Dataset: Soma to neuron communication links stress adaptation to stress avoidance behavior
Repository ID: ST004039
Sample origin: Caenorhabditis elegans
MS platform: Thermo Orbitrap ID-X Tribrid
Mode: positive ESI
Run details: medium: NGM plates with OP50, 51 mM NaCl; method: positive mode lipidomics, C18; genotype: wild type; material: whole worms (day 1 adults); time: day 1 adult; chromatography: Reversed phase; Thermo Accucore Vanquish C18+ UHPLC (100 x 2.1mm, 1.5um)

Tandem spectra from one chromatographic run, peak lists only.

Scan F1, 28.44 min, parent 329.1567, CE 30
 mass/charge   norm. int.
-------------------------
      78.181          100
     119.298           95
     263.800           98

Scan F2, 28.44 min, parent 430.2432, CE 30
 mass/charge   norm. int.
-------------------------
      50.399           24
      56.858           28
      57.218           27
      59.060           31
      59.856           24
      74.110           24
      88.112          100
     119.312           33
     298.442           30

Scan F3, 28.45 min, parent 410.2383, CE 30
 mass/charge   norm. int.
-------------------------
      79.495           96
     126.305           99
     135.264           95
     173.250          100
     196.293           95
     259.707           94

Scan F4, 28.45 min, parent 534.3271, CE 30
 mass/charge   norm. int.
-------------------------
      88.113          100
     135.601           71
     146.762           76
     423.287           75
     446.621           79

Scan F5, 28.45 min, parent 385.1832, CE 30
 mass/charge   norm. int.
-------------------------
      88.112          100
      96.100           53
      97.065           48
     109.065           62
     123.041           96
     165.967           50

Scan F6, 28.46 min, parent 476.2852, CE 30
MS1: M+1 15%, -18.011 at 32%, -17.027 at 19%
 mass/charge   norm. int.
-------------------------
      74.096          100
      88.112           71
      97.065          100
     102.127           76
     123.042           82
     234.121           65
     273.833           64

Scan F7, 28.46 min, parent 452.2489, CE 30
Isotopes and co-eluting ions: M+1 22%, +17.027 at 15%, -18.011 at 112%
 mass/charge   norm. int.
-------------------------
     154.925           91
     226.792          100
     316.820           92
     360.049           92

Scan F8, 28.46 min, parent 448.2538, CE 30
 mass/charge   norm. int.
-------------------------
      59.060           18
      88.112          100
      99.044           45
     356.387           13

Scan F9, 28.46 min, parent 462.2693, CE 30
 mass/charge   norm. int.
-------------------------
      88.112          100
      99.044           50
     100.059           39
     103.847           42
     357.975           40
     458.922           46

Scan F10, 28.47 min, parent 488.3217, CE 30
 mass/charge   norm. int.
-------------------------
      86.909           37
      88.112          100
     113.060           51
     129.017           35
     271.039           36

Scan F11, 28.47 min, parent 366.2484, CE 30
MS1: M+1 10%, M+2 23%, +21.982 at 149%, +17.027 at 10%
 mass/charge   norm. int.
-------------------------
      61.158           98
      63.718           78
      65.234           89
      82.310           79
      98.947          100
     105.744           87
     242.170           81

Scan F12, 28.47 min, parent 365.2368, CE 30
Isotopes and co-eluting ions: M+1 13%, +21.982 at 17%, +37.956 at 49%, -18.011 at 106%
 mass/charge   norm. int.
-------------------------
      59.061          100
     229.935           83
     272.171           71
     301.732           91

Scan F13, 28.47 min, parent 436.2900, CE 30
 mass/charge   norm. int.
-------------------------
      64.022           61
      74.096           81
      97.064           61
      99.044          100
     138.135           49
     273.041           53
     433.790           54

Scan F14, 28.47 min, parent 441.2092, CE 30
 mass/charge   norm. int.
-------------------------
      52.725           96
      54.573           93
     157.330           93
     189.245           96
     189.596           94
     280.966          100
     421.815           97

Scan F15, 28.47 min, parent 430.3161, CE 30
 mass/charge   norm. int.
-------------------------
      56.423           34
      59.687           35
      88.112          100
     138.752           38
     140.548           34
     159.407           36
     176.511           40
     302.543           35

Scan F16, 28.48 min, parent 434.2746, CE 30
 mass/charge   norm. int.
-------------------------
      59.060           72
      74.096           76
      88.112          100
      88.944           41
      99.044           46
     208.965           41

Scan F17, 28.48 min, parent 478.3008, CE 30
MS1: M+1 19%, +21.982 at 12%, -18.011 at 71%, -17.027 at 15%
 mass/charge   norm. int.
-------------------------
      88.112           53
      97.065          100
      99.044           61
     123.080           73
     194.012           48

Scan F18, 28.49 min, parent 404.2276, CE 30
 mass/charge   norm. int.
-------------------------
      88.112          100
      99.044           44
     113.060           32
     169.086           45

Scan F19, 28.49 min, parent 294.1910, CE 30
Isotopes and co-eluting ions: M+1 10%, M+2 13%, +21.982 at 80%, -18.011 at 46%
 mass/charge   norm. int.
-------------------------
      51.001          100
      59.996           89
      71.218           97
     156.634           99

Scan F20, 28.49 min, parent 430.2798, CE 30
 mass/charge   norm. int.
-------------------------
      50.155           40
      88.112          100
     137.601           43

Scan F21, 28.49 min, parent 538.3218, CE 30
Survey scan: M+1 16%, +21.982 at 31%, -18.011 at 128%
 mass/charge   norm. int.
-------------------------
     118.411          100
     129.815           83
     141.890           82

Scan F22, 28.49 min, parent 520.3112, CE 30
 mass/charge   norm. int.
-------------------------
      55.627           98
      78.813           90
     218.963           99
     418.720          100
     518.342           89

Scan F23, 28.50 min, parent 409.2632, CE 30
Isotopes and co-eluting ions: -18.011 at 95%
 mass/charge   norm. int.
-------------------------
      82.782           94
      95.084          100
     100.523           93
     112.721           71
     128.790           74
     133.608           88
     180.201           86
     192.255           78
     248.333           78
     305.347           82

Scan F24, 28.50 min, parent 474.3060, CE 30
 mass/charge   norm. int.
-------------------------
      74.096           56
      88.112          100
     199.941           36
     353.145           35

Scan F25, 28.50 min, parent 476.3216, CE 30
 mass/charge   norm. int.
-------------------------
      59.060          100
      74.096           73
      88.112           80
     195.041           53
     270.124           54
     393.369           55
     409.235           62

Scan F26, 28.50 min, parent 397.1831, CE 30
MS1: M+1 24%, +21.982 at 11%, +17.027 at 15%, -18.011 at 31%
 mass/charge   norm. int.
-------------------------
      57.249          100
      59.821           72
     132.088           77
     142.103           85
     216.093           80

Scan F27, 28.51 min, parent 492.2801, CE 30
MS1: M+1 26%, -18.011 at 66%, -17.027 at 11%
 mass/charge   norm. int.
-------------------------
      59.060           82
      74.096          100
      88.111           62
      97.065           84
      99.044           72
     145.834           70
     202.173           63
     209.824           69
     270.109           62
     321.189           63

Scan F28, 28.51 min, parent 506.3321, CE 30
 mass/charge   norm. int.
-------------------------
      88.112          100
      93.070           35
      97.065           56
      99.044           38
     100.924           28
     123.080           28
     363.033           35

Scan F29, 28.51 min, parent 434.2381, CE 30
 mass/charge   norm. int.
-------------------------
      74.096           89
      88.112          100
      97.065           47
      99.044           86
     123.080           51
     169.086           52
     207.799           39
     287.000           47

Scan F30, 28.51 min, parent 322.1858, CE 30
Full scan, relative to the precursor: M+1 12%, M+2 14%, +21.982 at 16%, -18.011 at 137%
 mass/charge   norm. int.
-------------------------
      85.812           80
     102.172          100
     147.288           74

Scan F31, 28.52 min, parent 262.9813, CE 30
 mass/charge   norm. int.
-------------------------
      61.369           22
      69.504           24
      79.299           23
     104.992          100
     146.533           21
     208.748           23
     228.804           26

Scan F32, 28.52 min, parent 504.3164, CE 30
 mass/charge   norm. int.
-------------------------
      59.060           32
      88.112          100
     111.916           25
     221.244           25

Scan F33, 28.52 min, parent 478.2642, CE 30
 mass/charge   norm. int.
-------------------------
      95.085          100
      99.044           98
     101.060           82
     101.471           79
     117.167           87
     139.704           70
     303.418           78

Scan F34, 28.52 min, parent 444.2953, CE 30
 mass/charge   norm. int.
-------------------------
      57.910           46
      88.112          100
      90.906           42
     423.170           48

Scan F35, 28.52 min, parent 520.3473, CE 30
 mass/charge   norm. int.
-------------------------
      75.062           45
      88.112          100
      99.045           47
     123.080           87
     150.011           47
     207.929           57

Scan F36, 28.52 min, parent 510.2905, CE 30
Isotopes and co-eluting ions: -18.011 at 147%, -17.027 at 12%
 mass/charge   norm. int.
-------------------------
      68.027          100
     204.164           99
     245.282           94

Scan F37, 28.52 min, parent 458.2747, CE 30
 mass/charge   norm. int.
-------------------------
      54.537           67
      59.190           64
      88.112          100
      98.296           62
      99.760           70
     103.843           68
     111.073           56
     235.040           61

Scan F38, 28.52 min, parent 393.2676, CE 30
 mass/charge   norm. int.
-------------------------
      56.061           62
      59.060           89
      61.402           64
      72.756           62
      85.130           62
      88.112          100

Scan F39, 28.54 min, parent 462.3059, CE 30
 mass/charge   norm. int.
-------------------------
      69.070           51
      88.112          100
      99.044           99
     123.080           81
     293.145           41

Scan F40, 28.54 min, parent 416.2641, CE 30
 mass/charge   norm. int.
-------------------------
      88.112          100
     102.128           40
     123.080           45
     163.102           30
     177.947           32

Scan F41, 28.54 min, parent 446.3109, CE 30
 mass/charge   norm. int.
-------------------------
      88.112          100
     121.101           34
     185.967           25
     410.476           32

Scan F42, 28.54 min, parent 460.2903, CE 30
 mass/charge   norm. int.
-------------------------
      88.112          100
      93.936           45
     119.086           41
     320.828           39

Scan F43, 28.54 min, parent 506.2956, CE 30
 mass/charge   norm. int.
-------------------------
      57.944           46
      88.112          100
      97.065           67
     101.060           62
     136.148           45
     203.071           56
     226.811           51
     338.751           41
     429.241           44
     461.997           44

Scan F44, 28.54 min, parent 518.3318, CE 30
 mass/charge   norm. int.
-------------------------
      59.871           89
      74.102           78
      99.045           90
     166.548           89
     380.107          100

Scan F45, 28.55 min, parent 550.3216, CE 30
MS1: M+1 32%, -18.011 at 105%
 mass/charge   norm. int.
-------------------------
      65.137          100
      93.657           83
      96.735           85
     123.079           99
     313.841           96

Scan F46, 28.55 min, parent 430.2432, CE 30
 mass/charge   norm. int.
-------------------------
      59.060           37
      88.112          100
     102.854           31
     257.208           33
     393.405           33

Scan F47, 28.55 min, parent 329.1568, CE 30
 mass/charge   norm. int.
-------------------------
      83.926           79
     174.006           66
     282.851           66
     329.157          100

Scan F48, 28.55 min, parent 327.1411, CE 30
 mass/charge   norm. int.
-------------------------
      58.006           96
      60.758          100
      66.574           84
      75.268           94
      79.727           89
     101.178           97
     113.457           94
     133.767           85
     134.154           79
     135.142           97

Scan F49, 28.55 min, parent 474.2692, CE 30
 mass/charge   norm. int.
-------------------------
      88.112          100
      91.043           39
     318.392           38
     330.098           38
     358.133           42
     444.512           41

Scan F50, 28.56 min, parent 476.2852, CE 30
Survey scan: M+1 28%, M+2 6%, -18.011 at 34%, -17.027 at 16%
 mass/charge   norm. int.
-------------------------
      52.020           58
      74.096           76
      88.112          100
     101.059           73
     102.127           61
     473.861           69

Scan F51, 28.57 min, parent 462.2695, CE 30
 mass/charge   norm. int.
-------------------------
      59.060           42
      88.112          100
      97.065           69
      99.044           61
     102.128           43
     115.075           44
     123.081           53
     214.171           47
     256.133           33
     353.345           35

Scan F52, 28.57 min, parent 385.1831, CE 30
 mass/charge   norm. int.
-------------------------
      97.065           81
     109.065          100
     123.041           99

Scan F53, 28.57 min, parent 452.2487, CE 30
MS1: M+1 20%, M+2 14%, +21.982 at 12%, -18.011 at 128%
 mass/charge   norm. int.
-------------------------
      50.919           81
      97.064          100
      97.920           87
     221.127           88
     241.930           83
     310.299           79
     376.152           82
     442.308           97

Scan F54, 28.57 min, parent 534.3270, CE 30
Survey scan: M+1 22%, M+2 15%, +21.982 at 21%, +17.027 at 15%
 mass/charge   norm. int.
-------------------------
      88.112           87
      93.010           83
     306.938           99
     377.818          100

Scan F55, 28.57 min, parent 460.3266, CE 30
 mass/charge   norm. int.
-------------------------
      72.997           38
      88.112          100
     119.086           60
     157.994           33
     197.075           37
     235.089           41
     363.001           46

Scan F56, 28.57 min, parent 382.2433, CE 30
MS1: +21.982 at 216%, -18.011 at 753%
 mass/charge   norm. int.
-------------------------
      67.508           97
      85.664           98
      98.003          100
      99.752           91
     180.419           90
     368.045           96

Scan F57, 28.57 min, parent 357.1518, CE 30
 mass/charge   norm. int.
-------------------------
      61.930           76
      88.112          100
     148.915           75
     160.820           76
     167.818           74
     170.111           81
     171.976           78
     176.061           86
     181.091           79
     241.150           75

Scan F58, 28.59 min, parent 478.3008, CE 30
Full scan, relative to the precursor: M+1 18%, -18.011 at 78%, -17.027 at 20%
 mass/charge   norm. int.
-------------------------
      58.993           58
      88.112           82
      97.064           81
      99.043          100
     345.281           60
     354.416           54

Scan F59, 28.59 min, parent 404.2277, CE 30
 mass/charge   norm. int.
-------------------------
      62.911           41
      88.112          100
      95.085           49
      97.065           50
     113.060           49
     123.081           64
     125.956           48

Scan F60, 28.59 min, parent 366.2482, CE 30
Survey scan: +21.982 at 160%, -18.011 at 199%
 mass/charge   norm. int.
-------------------------
      58.509           71
      63.639           84
      97.065          100
     109.103           69
     147.215           62
     147.328           65

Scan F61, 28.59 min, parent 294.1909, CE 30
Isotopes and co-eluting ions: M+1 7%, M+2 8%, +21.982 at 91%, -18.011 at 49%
 mass/charge   norm. int.
-------------------------
      68.479          100
      76.707           87
     174.567           97

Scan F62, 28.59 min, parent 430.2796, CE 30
 mass/charge   norm. int.
-------------------------
      50.432           42
      58.183           41
      60.659           54
      66.218           45
      88.112          100
      91.532           46
     102.128           60
     111.044           58
     139.366           43

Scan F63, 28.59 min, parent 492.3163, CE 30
 mass/charge   norm. int.
-------------------------
      59.060           56
      74.096           53
      88.112          100
      99.044           74
     101.058           44

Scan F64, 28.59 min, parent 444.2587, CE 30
 mass/charge   norm. int.
-------------------------
      74.918           68
      88.112          100
     156.010           98
     203.948           65
     320.113           63

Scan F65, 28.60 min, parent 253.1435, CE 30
 mass/charge   norm. int.
-------------------------
      56.180           83
      58.547           91
      59.146           93
      73.525           92
      76.567          100
     153.261           92
     162.868           86
     202.584           92

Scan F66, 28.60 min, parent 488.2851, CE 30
 mass/charge   norm. int.
-------------------------
      59.060           56
      72.105           40
      88.112          100
      97.065           50
     193.104           43

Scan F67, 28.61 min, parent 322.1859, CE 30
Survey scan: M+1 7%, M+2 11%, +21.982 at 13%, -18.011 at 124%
 mass/charge   norm. int.
-------------------------
      80.932           88
      97.860          100
     119.034           91
     268.753           87
     310.872           84

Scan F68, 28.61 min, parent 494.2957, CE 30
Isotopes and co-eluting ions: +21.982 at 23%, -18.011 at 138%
 mass/charge   norm. int.
-------------------------
      59.061          100
     122.005           82
     247.005           69
     325.367           79

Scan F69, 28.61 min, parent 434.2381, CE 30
 mass/charge   norm. int.
-------------------------
      74.096          100
      88.112           93
      97.064           58
     204.849           46

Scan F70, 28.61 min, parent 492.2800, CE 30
 mass/charge   norm. int.
-------------------------
      59.060           63
      79.958           51
      88.112          100
      97.065           64
     175.022           60

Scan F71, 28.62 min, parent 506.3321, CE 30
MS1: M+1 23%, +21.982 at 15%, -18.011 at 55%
 mass/charge   norm. int.
-------------------------
      66.712           36
      72.926           34
      88.112          100
     338.358           46
     409.556           36

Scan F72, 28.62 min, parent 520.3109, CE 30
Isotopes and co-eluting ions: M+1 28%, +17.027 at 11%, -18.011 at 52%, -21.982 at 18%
 mass/charge   norm. int.
-------------------------
      88.112          100
      99.044           71
     115.075           54
     123.081           48
     205.029           41
     424.903           51

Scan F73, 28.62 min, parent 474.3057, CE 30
 mass/charge   norm. int.
-------------------------
      65.650           58
      88.112          100
      99.043           64
     135.321           62
     258.261           58
     344.581           61

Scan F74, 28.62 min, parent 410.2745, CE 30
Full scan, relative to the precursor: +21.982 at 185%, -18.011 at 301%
 mass/charge   norm. int.
-------------------------
      68.854           95
      80.436          100
     315.725           98

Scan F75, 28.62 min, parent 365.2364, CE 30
 mass/charge   norm. int.
-------------------------
      99.043          100
     104.992           84
     133.077           80
     262.218           93

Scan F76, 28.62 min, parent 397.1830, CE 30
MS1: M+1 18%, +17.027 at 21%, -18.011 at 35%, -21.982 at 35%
 mass/charge   norm. int.
-------------------------
      52.678           76
      53.184           73
      56.517           79
      74.081           66
      86.608           88
      87.141           71
     110.975           77
     193.364           75
     272.472           89
     397.182          100

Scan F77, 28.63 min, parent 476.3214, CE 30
 mass/charge   norm. int.
-------------------------
      59.061           93
      74.096           78
      88.112          100
      97.065           51
     106.080           55
     123.081           61
     201.996           48
     340.857           66
     398.839           52

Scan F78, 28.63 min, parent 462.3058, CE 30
 mass/charge   norm. int.
-------------------------
      77.914           40
      88.112          100
      97.065           83
     102.128           59
     123.081           60

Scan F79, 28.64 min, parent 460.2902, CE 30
 mass/charge   norm. int.
-------------------------
      71.215           47
      88.112          100
     141.503           42
     280.276           44
     296.934           53

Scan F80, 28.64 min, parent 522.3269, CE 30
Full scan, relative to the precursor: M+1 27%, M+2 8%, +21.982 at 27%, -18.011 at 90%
 mass/charge   norm. int.
-------------------------
      60.154           76
      84.447           73
      85.561           75
      88.112          100
      97.065           93
     119.523           72
     288.401           85
     308.477           67
     321.036           73

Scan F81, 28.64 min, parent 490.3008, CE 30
 mass/charge   norm. int.
-------------------------
      88.112          100
     180.206           35
     231.272           36
     394.770           31
     437.671           30

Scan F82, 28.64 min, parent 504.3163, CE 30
 mass/charge   norm. int.
-------------------------
      59.060           75
      88.112          100
     123.080           67
     235.265           47

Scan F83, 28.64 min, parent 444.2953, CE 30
 mass/charge   norm. int.
-------------------------
      59.060           85
      88.112          100
     172.092           90
     272.852           75
     351.034           76

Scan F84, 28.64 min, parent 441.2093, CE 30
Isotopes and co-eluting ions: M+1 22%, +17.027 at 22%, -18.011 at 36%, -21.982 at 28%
 mass/charge   norm. int.
-------------------------
      53.031           89
      82.032           93
      88.035           89
      97.107          100
     309.253           90

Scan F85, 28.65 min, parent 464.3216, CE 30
 mass/charge   norm. int.
-------------------------
      97.065           63
      99.044          100
     102.128           81
     113.060           94
     123.081           68
     195.152           66

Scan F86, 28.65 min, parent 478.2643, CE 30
 mass/charge   norm. int.
-------------------------
      59.060           74
      97.065           65
      99.044          100
     110.042           51
     123.081           66
     275.744           55
     302.196           59
     391.086           54

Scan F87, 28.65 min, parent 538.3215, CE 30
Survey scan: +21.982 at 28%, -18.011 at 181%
 mass/charge   norm. int.
-------------------------
      61.118           82
      70.339           97
      81.376           91
      86.002           81
     215.320           86
     299.428          100

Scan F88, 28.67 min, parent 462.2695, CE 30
 mass/charge   norm. int.
-------------------------
      58.021           40
      88.112          100
      97.065           73
      99.044           44
     109.065           35
     115.075           40
     119.986           38
     128.860           35
     187.043           35
     300.713           45

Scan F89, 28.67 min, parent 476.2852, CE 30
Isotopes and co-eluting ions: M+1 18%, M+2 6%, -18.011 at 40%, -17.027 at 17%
 mass/charge   norm. int.
-------------------------
      59.060           60
      80.902           50
      88.112           58
      99.044          100

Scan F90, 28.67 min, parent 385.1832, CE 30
 mass/charge   norm. int.
-------------------------
      88.112           76
      97.065          100
     123.042           74
     139.903           58
     158.846           57
     274.969           59
     301.716           56

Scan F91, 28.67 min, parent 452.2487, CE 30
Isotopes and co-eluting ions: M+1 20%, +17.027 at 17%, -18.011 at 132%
 mass/charge   norm. int.
-------------------------
      58.914           84
     221.821           88
     234.168           94
     433.371          100

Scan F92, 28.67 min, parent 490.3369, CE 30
 mass/charge   norm. int.
-------------------------
      88.112          100
      99.044           47
     166.122           39
     218.170           32
     224.781           32
     330.176           34

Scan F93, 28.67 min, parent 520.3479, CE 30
 mass/charge   norm. int.
-------------------------
      59.060          100
      64.051           67
      88.112           96
      94.058           67
      99.044           78
     102.127           71
     209.088           81

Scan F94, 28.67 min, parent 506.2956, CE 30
 mass/charge   norm. int.
-------------------------
      88.112          100
      97.065           58
     152.172           47
     418.209           43

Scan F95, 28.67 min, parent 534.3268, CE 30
 mass/charge   norm. int.
-------------------------
     106.833           93
     188.702          100
     301.059          100
     431.882           75
     469.821          100

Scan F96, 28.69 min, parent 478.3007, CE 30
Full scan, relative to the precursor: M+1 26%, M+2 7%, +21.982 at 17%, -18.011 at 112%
 mass/charge   norm. int.
-------------------------
      59.061           77
      74.097           84
      88.112           78
      97.065          100
      99.044           75
     123.080           80
     137.027           63
     147.960           67
     333.317           63
     454.917           64

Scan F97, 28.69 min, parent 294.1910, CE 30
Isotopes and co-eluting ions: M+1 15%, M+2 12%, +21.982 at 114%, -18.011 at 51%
 mass/charge   norm. int.
-------------------------
      52.052           96
      93.430           92
     174.626          100
     190.875           92

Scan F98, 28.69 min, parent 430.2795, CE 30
 mass/charge   norm. int.
-------------------------
      61.960           33
      88.112          100
     219.980           32
     225.186           26

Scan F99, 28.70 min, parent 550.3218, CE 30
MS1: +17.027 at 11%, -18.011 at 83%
 mass/charge   norm. int.
-------------------------
      85.926          100
      97.064           97
     110.924           90
     390.210           92

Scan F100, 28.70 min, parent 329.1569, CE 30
 mass/charge   norm. int.
-------------------------
      56.019           52
     118.062           46
     152.840           54
     329.158          100
